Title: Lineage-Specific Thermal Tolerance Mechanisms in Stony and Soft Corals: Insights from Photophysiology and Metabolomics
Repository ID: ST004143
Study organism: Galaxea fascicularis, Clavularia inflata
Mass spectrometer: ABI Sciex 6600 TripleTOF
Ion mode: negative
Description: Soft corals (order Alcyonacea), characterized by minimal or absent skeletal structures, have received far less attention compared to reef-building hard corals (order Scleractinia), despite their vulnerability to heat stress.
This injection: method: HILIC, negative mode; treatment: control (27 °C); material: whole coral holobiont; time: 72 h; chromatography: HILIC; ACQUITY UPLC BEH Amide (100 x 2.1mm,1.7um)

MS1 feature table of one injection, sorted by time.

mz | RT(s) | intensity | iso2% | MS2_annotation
907.5181 | 35 | 4.7e4 | - |
210.0225 | 35 | 4.5e4 | - |
684.4829 | 35 | 4.3e4 | - |
657.4524 | 35 | 4.2e4 | - |
585.3187 | 35 | 3.9e4 | - |
520.3268 | 35 | 3.3e4 | - |
628.4228 | 35 | 2.9e4 | - |
283.2643 | 35 | 6.0e6 | 2 |
417.3213 | 35 | 3.0e6 | - |
534.4876 | 35 | 2.6e6 | - | C34H64NO3-
389.2901 | 35 | 1.8e6 | - |
632.4529 | 35 | 7.0e5 | - |
660.4839 | 35 | 4.8e5 | - |
461.2888 | 35 | 4.5e5 | - |
415.2474 | 35 | 2.8e5 | - | C25H35O5-
604.4219 | 35 | 2.5e5 | - |
393.2755 | 35 | 2.2e5 | - |
645.3401 | 35 | 1.9e5 | - |
371.1879 | 35 | 1.6e5 | - |
646.4661 | 35 | 1.1e5 | - |
311.2940 | 35 | 8.0e4 | - |
1049.5438 | 35 | 5.2e4 | 42 |
586.4770 | 35 | 5.1e4 | - |
706.4877 | 35 | 5.0e4 | - |
796.5464 | 35 | 4.5e4 | - |
291.1624 | 35 | 4.5e4 | - |
618.4353 | 35 | 4.3e4 | - |
272.0765 | 35 | 3.3e4 | - |
678.4532 | 35 | 3.0e4 | - |
255.2329 | 36 | 5.3e6 | - |
357.1726 | 36 | 3.1e5 | - |
343.1574 | 36 | 2.4e5 | - | C17H27O5S-
276.1265 | 36 | 1.9e5 | - |
630.4360 | 36 | 1.9e5 | - |
61.9887 | 36 | 1.4e5 | - |
273.1851 | 36 | 1.3e5 | - |
649.4781 | 36 | 1.3e5 | - |
347.2206 | 36 | 1.2e5 | - |
428.2450 | 36 | 1.1e5 | - |
647.4670 | 36 | 1.0e5 | - |
621.4472 | 36 | 9.9e4 | - |
619.4340 | 36 | 8.8e4 | - |
220.8765 | 36 | 6.1e4 | - |
274.0016 | 36 | 4.5e4 | - |
349.0584 | 36 | 3.7e4 | - |
409.3101 | 37 | 3.3e6 | - |
406.2614 | 37 | 2.0e5 | - |
392.1445 | 37 | 1.9e5 | - |
331.2641 | 37 | 1.1e7 | 5 | C22H35O2-
763.4670 | 37 | 3.3e6 | - |
765.4808 | 37 | 3.2e6 | 17 |
771.5147 | 37 | 5.8e5 | - |
555.2813 | 37 | 5.1e5 | - |
757.5003 | 37 | 4.9e5 | - |
793.5078 | 37 | 4.4e5 | 34 |
858.4996 | 37 | 2.0e5 | - |
865.5109 | 37 | 1.8e5 | - |
833.4836 | 37 | 1.7e5 | - |
877.5650 | 37 | 8.9e4 | - |
905.5937 | 37 | 6.4e4 | - |
320.1523 | 37 | 6.3e4 | - |
997.5490 | 37 | 6.2e4 | - |
293.1764 | 37 | 5.5e4 | - |
112.0401 | 37 | 4.6e4 | - |
357.2780 | 37 | 4.2e4 | - |
845.5993 | 37 | 4.1e4 | - |
366.1956 | 37 | 3.1e4 | - |
303.2335 | 38 | 1.2e7 | - |
301.2174 | 38 | 4.7e6 | - | C20H29O2-
253.2172 | 38 | 4.4e6 | - |
413.2902 | 38 | 3.6e6 | - |
327.2329 | 38 | 3.1e6 | - |
722.5115 | 38 | 2.1e6 | 18 | C41H74NO7P [M-H]-
281.2482 | 38 | 1.7e6 | - |
329.2480 | 38 | 1.5e6 | - | C22H33O2-
227.2014 | 38 | 1.5e6 | - |
365.2682 | 38 | 1.2e6 | - | C22H37O4-
275.2015 | 38 | 1.2e6 | - |
305.2460 | 38 | 1.1e6 | - |
317.2115 | 38 | 8.7e5 | - | C20H29O3-
279.2322 | 38 | 8.3e5 | - |
335.2220 | 38 | 8.1e5 | - | C20H31O4-
345.2426 | 38 | 6.9e5 | - |
720.4946 | 38 | 6.3e5 | - |
363.2526 | 38 | 6.1e5 | - |
333.2059 | 38 | 5.4e5 | - |
829.5021 | 38 | 5.2e5 | - |
277.2164 | 38 | 4.9e5 | - |
315.1955 | 38 | 4.3e5 | - |
385.2575 | 38 | 4.2e5 | - |
855.5224 | 38 | 4.2e5 | - |
827.4923 | 38 | 4.0e5 | - |
347.2573 | 38 | 3.8e5 | - |
749.5277 | 38 | 3.8e5 | - |
307.2626 | 38 | 3.5e5 | - |
359.2218 | 38 | 3.1e5 | - |
325.2016 | 38 | 2.9e5 | - | C18H29O5-
853.5060 | 38 | 2.9e5 | - |
225.1855 | 38 | 2.8e5 | - |
341.2110 | 38 | 2.6e5 | - |
343.2258 | 38 | 2.3e5 | - |
251.2008 | 38 | 1.9e5 | - |
337.2363 | 38 | 1.7e5 | - |
769.4857 | 38 | 1.6e5 | - |
289.1802 | 38 | 1.2e5 | - |
307.1900 | 38 | 1.1e5 | - |
816.5678 | 38 | 6.3e4 | - |
351.2168 | 38 | 5.5e4 | - |
834.5747 | 38 | 3.9e4 | - |
854.6204 | 39 | 1.8e5 | - | C46H86NO7P [M+CH3COO]-
850.5906 | 39 | 6.6e4 | - | C48H85NO9P-
852.6044 | 40 | 1.5e5 | - |
571.3076 | 40 | 1.1e5 | 13 |
509.2721 | 40 | 9.6e4 | - |
569.2921 | 40 | 8.5e4 | - |
864.5712 | 40 | 5.4e4 | - | C48H83NO10P-
657.4953 | 40 | 4.6e5 | 13 |
826.5888 | 40 | 4.3e5 | 42 | C44H82NO7P [M+CH3COO]-
824.5772 | 40 | 3.1e5 | - | C46H83NO9P-
957.5529 | 40 | 7.8e4 | 25 |
931.5376 | 40 | 5.8e4 | - |
866.5818 | 40 | 5.1e4 | - |
868.5995 | 40 | 4.8e4 | - |
671.5087 | 40 | 4.2e4 | - |
1017.5718 | 40 | 3.5e4 | 38 |
818.5730 | 40 | 3.0e4 | 33 |
511.2876 | 41 | 1.1e5 | 13 |
829.5770 | 41 | 1.1e5 | 31 |
832.5701 | 41 | 8.6e4 | - |
858.6020 | 41 | 7.0e4 | - |
802.5517 | 41 | 5.6e4 | 54 |
840.5712 | 41 | 5.6e4 | - |
280.2623 | 41 | 5.5e4 | - |
842.5839 | 41 | 4.7e4 | - |
857.6019 | 41 | 4.3e4 | - |
772.5091 | 41 | 4.2e4 | - |
838.5610 | 41 | 3.7e4 | - |
798.5549 | 41 | 3.5e4 | 109 |
808.6232 | 41 | 3.3e4 | - |
766.5508 | 41 | 3.2e4 | - |
764.5391 | 41 | 3.2e4 | - |
794.5809 | 41 | 3.0e4 | - |
810.6389 | 42 | 5.4e4 | - |
726.5435 | 42 | 4.2e4 | 13 |
814.5508 | 42 | 4.0e4 | - |
782.6075 | 42 | 3.3e4 | - |
362.1338 | 42 | 5.6e4 | - |
228.0326 | 42 | 3.7e4 | - | C9H10NO4S-
137.0239 | 43 | 5.8e4 | - |
297.1363 | 43 | 3.6e4 | - |
547.2602 | 44 | 3.2e4 | 27 |
61.9887 | 44 | 1.7e5 | - |
492.2969 | 44 | 6.4e4 | - |
644.4532 | 44 | 3.3e4 | - |
409.3086 | 45 | 1.6e5 | 9 |
660.4838 | 46 | 8.1e4 | - |
407.2928 | 46 | 2.9e4 | - |
331.2635 | 46 | 6.8e6 | 5 | C22H35O2-
632.4522 | 46 | 1.5e5 | - |
630.4382 | 46 | 3.4e4 | - |
249.9741 | 46 | 3.3e4 | - |
329.2471 | 47 | 1.0e6 | - | C22H33O2-
371.1872 | 47 | 6.0e4 | - |
604.4214 | 47 | 6.0e4 | - |
343.1565 | 47 | 4.7e4 | - |
428.2447 | 47 | 4.6e4 | - |
476.2741 | 47 | 4.0e4 | - |
311.2933 | 47 | 3.1e4 | - |
303.2328 | 48 | 9.5e6 | - | C20H32O2 [M-H]-
305.2453 | 48 | 8.7e5 | - |
307.2622 | 48 | 3.0e5 | - |
259.2416 | 48 | 1.1e5 | - |
309.2782 | 48 | 8.2e4 | - |
357.1724 | 48 | 6.8e4 | - |
302.2724 | 48 | 3.8e4 | - |
301.2168 | 48 | 3.3e6 | - |
327.2322 | 48 | 2.0e6 | - |
281.2477 | 48 | 1.5e6 | - |
283.2612 | 48 | 9.8e5 | - |
276.1260 | 48 | 5.2e4 | - |
258.2293 | 48 | 3.3e4 | - |
275.2014 | 49 | 9.1e5 | - |
279.2321 | 49 | 6.4e5 | - |
277.2161 | 49 | 3.5e5 | - |
253.2172 | 49 | 4.6e6 | - |
255.2328 | 49 | 4.4e6 | - |
251.2007 | 49 | 2.0e5 | - |
406.2600 | 49 | 4.8e4 | 6 |
227.2015 | 50 | 2.3e6 | - |
225.1854 | 50 | 3.6e5 | - |
345.2420 | 50 | 2.5e5 | - |
254.0665 | 50 | 4.2e4 | - |
249.1848 | 50 | 4.2e4 | - |
875.4207 | 51 | 9.4e5 | 63 |
873.4127 | 51 | 4.2e5 | - |
831.4610 | 51 | 7.2e4 | - |
343.2257 | 51 | 6.5e4 | - |
855.4417 | 51 | 6.3e4 | - |
849.4048 | 51 | 1.1e6 | 56 |
847.3972 | 51 | 5.7e5 | - |
827.4183 | 51 | 2.3e5 | - |
825.4060 | 51 | 1.9e5 | - |
317.2108 | 51 | 1.8e5 | - |
829.4323 | 51 | 1.3e5 | - |
315.1949 | 51 | 9.0e4 | - |
341.2105 | 51 | 8.9e4 | - | C22H29O3-
805.4465 | 51 | 8.7e4 | 105 |
823.3917 | 51 | 8.2e4 | - |
809.4600 | 51 | 5.1e4 | 13 |
803.4419 | 51 | 4.2e4 | - |
349.2360 | 51 | 4.0e4 | - |
199.1701 | 51 | 3.0e4 | - |
325.2007 | 53 | 1.2e5 | - | C18H29O5-
493.2139 | 53 | 7.8e4 | 105 |
80.9170 | 54 | 1.3e6 | - |
78.9194 | 54 | 1.3e6 | - |
413.2896 | 54 | 1.1e6 | 4 |
591.2047 | 54 | 1.3e5 | - |
589.1975 | 54 | 7.5e4 | - |
347.2574 | 54 | 9.5e4 | - |
397.2931 | 54 | 3.3e4 | - |
844.4819 | 55 | 4.6e4 | - |
385.2579 | 56 | 2.4e5 | 3 |
848.4976 | 56 | 7.3e4 | - |
363.2524 | 57 | 1.7e5 | - |
846.4906 | 58 | 9.6e4 | - |
361.2361 | 58 | 4.6e4 | - |
874.5220 | 58 | 4.0e4 | 88 |
849.5006 | 58 | 3.2e4 | 23 |
343.2254 | 58 | 3.1e4 | - |
685.1988 | 59 | 1.3e5 | 102 |
319.2265 | 60 | 1.9e5 | 4 |
593.2124 | 60 | 7.3e4 | 10 |
301.2156 | 60 | 3.0e4 | - |
289.1797 | 61 | 6.6e4 | - |
365.2682 | 61 | 3.8e5 | 4 | C22H37O4-
317.2112 | 62 | 1.4e5 | - |
347.2577 | 62 | 6.0e4 | - | C22H35O3-
359.2212 | 63 | 9.1e4 | - |
826.5901 | 63 | 5.8e4 | 46 | C46H85NO9P-
383.2059 | 63 | 4.7e4 | - |
824.5763 | 63 | 2.9e4 | - |
241.0719 | 63 | 3.3e4 | - |
315.1949 | 65 | 4.9e4 | - |
335.2222 | 67 | 4.7e5 | - |
283.2629 | 68 | 3.2e4 | - |
248.9734 | 69 | 1.2e6 | - |
337.2350 | 69 | 6.5e4 | - |
367.2108 | 70 | 6.1e4 | - |
333.2060 | 70 | 2.5e5 | - | C20H29O4-
188.0017 | 70 | 3.5e4 | 6 | C6H6NO4S-
311.1851 | 71 | 8.8e4 | 6 | C17H27O5-
292.1209 | 71 | 5.1e4 | - | C12H22NO5S-
771.5135 | 72 | 4.6e4 | - |
791.4950 | 72 | 4.1e4 | - |
61.9890 | 74 | 2.3e5 | - |
793.5101 | 74 | 9.4e4 | 19 |
116.9286 | 74 | 4.4e4 | - |
199.1331 | 74 | 3.2e4 | - |
240.0506 | 74 | 4.1e4 | - | C10H10NO6-
196.0606 | 74 | 3.8e4 | - |
125.0354 | 75 | 2.3e5 | 1 |
763.4659 | 77 | 8.4e5 | - |
765.4797 | 77 | 8.3e5 | 14 |
757.4985 | 77 | 4.5e4 | 17 |
365.1959 | 78 | 7.5e4 | - |
347.1852 | 78 | 3.2e4 | - |
737.4476 | 79 | 4.9e4 | 18 |
161.0450 | 81 | 7.7e4 | - | C6H9O5-
265.1467 | 82 | 8.0e4 | - |
750.5484 | 82 | 2.9e5 | - |
813.5447 | 82 | 8.7e4 | 16 |
810.5705 | 83 | 3.5e4 | 36 |
786.5247 | 84 | 5.8e4 | 47 |
111.0201 | 86 | 1.3e5 | - |
772.5108 | 86 | 3.4e4 | 46 |
307.1902 | 86 | 1.1e5 | - |
736.5340 | 86 | 1.0e5 | 14 |
799.5297 | 86 | 4.4e4 | 16 |
623.3232 | 88 | 3.0e4 | 14 |
573.3155 | 91 | 3.1e4 | - |
951.5680 | 91 | 6.3e4 | 23 |
549.2663 | 91 | 6.2e4 | - |
491.3196 | 92 | 3.2e4 | - |
936.5770 | 92 | 2.9e4 | - |
511.2887 | 93 | 2.7e5 | 12 |
571.3096 | 93 | 2.4e5 | - |
547.2615 | 93 | 1.6e5 | - |
572.2898 | 93 | 1.5e5 | - |
574.2839 | 93 | 1.1e5 | - |
615.2987 | 93 | 1.0e5 | 14 |
613.2833 | 93 | 6.8e4 | - |
365.2681 | 94 | 2.1e5 | 3 | C22H37O4-
545.2498 | 94 | 9.3e4 | - |
383.2787 | 94 | 9.0e4 | 4 |
935.5722 | 94 | 4.7e4 | - |
275.2008 | 94 | 3.4e4 | - |
489.3035 | 94 | 3.2e4 | - |
347.2575 | 94 | 3.0e4 | - |
241.0820 | 99 | 6.5e4 | - | C10H13N2O5-
201.1490 | 99 | 3.7e4 | - |
748.5255 | 103 | 9.4e4 | - | C43H76NO7P [M-H]-
169.0865 | 103 | 9.4e4 | - | C9H13O3-
537.3031 | 103 | 3.7e4 | 7 |
957.5534 | 104 | 6.6e4 | - |
573.2760 | 105 | 4.1e4 | - |
722.5110 | 107 | 2.9e5 | 16 | C41H74NO7P [M-H]-
810.6431 | 107 | 2.3e5 | 18 | C47H88NO9-
509.2732 | 107 | 2.1e5 | - |
569.2936 | 107 | 1.7e5 | - |
808.6270 | 107 | 1.1e5 | - | C47H87NO9 [M-H]-
572.2738 | 107 | 1.1e5 | - |
873.6385 | 107 | 9.4e4 | 15 |
720.4943 | 107 | 8.9e4 | - |
871.6350 | 107 | 7.5e4 | - |
870.6607 | 107 | 5.9e4 | - | C49H92NO11-
914.6516 | 107 | 3.3e4 | 19 |
846.6146 | 108 | 8.5e4 | 36 |
337.2356 | 108 | 4.0e4 | - | C20H33O4-
844.6041 | 108 | 3.6e4 | - |
868.6428 | 108 | 3.5e4 | - |
796.6264 | 109 | 9.0e4 | 13 | C46H87NO9 [M-H]-
859.6211 | 109 | 4.3e4 | 20 |
794.6091 | 109 | 4.1e4 | - |
832.5974 | 109 | 3.4e4 | 39 |
782.6120 | 109 | 1.2e5 | 15 | C45H84NO9-
845.6072 | 109 | 5.9e4 | - |
856.6369 | 109 | 4.2e4 | - |
857.6167 | 109 | 4.1e4 | - |
958.5573 | 109 | 3.6e4 | - |
367.2109 | 110 | 5.2e4 | - |
818.5843 | 110 | 4.0e4 | 38 |
842.6291 | 110 | 3.0e4 | - |
333.2061 | 111 | 1.8e5 | - | C20H29O4-
754.5770 | 112 | 3.4e4 | 15 |
857.6038 | 113 | 3.1e4 | - |
335.2223 | 113 | 3.9e5 | 4 |
789.5435 | 113 | 4.8e4 | 29 |
850.5911 | 113 | 3.7e4 | - |
726.5490 | 114 | 1.4e5 | 13 | C41H77NO9 [M-H]-
854.6205 | 114 | 1.3e5 | 34 | C48H89NO9P-
852.6055 | 114 | 9.5e4 | - |
830.5761 | 114 | 6.3e4 | - |
381.2624 | 114 | 3.3e4 | - |
864.5714 | 115 | 3.6e4 | - |
866.5833 | 115 | 2.9e4 | - |
826.5901 | 115 | 3.0e5 | 38 | C44H82NO7P [M+CH3COO]-
868.5840 | 115 | 4.8e4 | 88 |
712.5344 | 116 | 1.2e5 | 29 | C40H75NO9 [M-H]-
829.5780 | 116 | 6.9e4 | - |
775.5291 | 116 | 4.2e4 | - |
802.5486 | 116 | 3.1e4 | - |
824.5783 | 117 | 2.1e5 | - |
1017.5690 | 117 | 4.1e4 | - |
858.6060 | 117 | 4.0e4 | - |
840.5721 | 117 | 3.0e4 | 68 |
931.5380 | 118 | 4.7e4 | - |
394.2937 | 119 | 4.2e4 | 6 | C23H40NO4-
991.5554 | 120 | 3.0e4 | - |
812.5412 | 121 | 4.2e4 | 71 |
345.0204 | 123 | 8.6e4 | 13 |
172.0067 | 125 | 1.8e5 | - | C6H6NO3S-
157.9908 | 126 | 4.0e4 | - | C5H4NO3S-
1069.5505 | 127 | 7.4e4 | 29 |
464.3100 | 127 | 7.0e4 | - |
1043.5359 | 131 | 3.1e4 | 31 |
657.2437 | 132 | 9.0e4 | 44 |
422.9743 | 132 | 7.5e4 | 10 |
621.2674 | 132 | 7.4e4 | 13 |
684.2631 | 132 | 5.2e4 | 11 |
1017.5527 | 133 | 6.4e4 | 35 |
930.6043 | 134 | 9.4e4 | 45 |
957.5524 | 134 | 5.4e4 | 29 |
776.5556 | 136 | 5.0e4 | - |
880.6310 | 136 | 4.0e4 | - |
878.6192 | 136 | 3.7e4 | - |
892.6007 | 136 | 3.1e4 | - | C50H87NO10P-
750.5423 | 136 | 1.4e6 | - | C43H77NO7P-
748.5267 | 136 | 8.4e5 | - | C43H76NO7P [M-H]-
746.5093 | 136 | 1.5e5 | - |
778.5714 | 136 | 9.1e4 | - | C45H82NO7P [M-H]-
857.6102 | 136 | 5.8e4 | - |
882.6484 | 136 | 5.5e4 | 28 |
896.6314 | 136 | 4.2e4 | 27 |
854.6219 | 137 | 4.0e5 | 28 |
852.6067 | 137 | 3.0e5 | - |
850.5928 | 137 | 1.2e5 | - |
736.5249 | 137 | 5.3e4 | 28 |
722.5119 | 137 | 3.7e6 | 15 | C41H74NO7P [M-H]-
864.5716 | 137 | 1.0e5 | - |
720.4961 | 138 | 1.2e6 | - |
826.5919 | 138 | 1.0e6 | 27 | C44H82NO7P [M+CH3COO]-
752.5541 | 138 | 4.0e5 | 12 |
866.5847 | 138 | 7.8e4 | - | C46H86NNaO10P-
868.6007 | 138 | 7.6e4 | 30 |
780.5841 | 138 | 4.9e4 | 11 |
824.5798 | 139 | 7.0e5 | - | C46H83NO9P-
829.5877 | 139 | 1.3e5 | - |
858.6067 | 139 | 1.0e5 | - |
840.5746 | 139 | 7.7e4 | - |
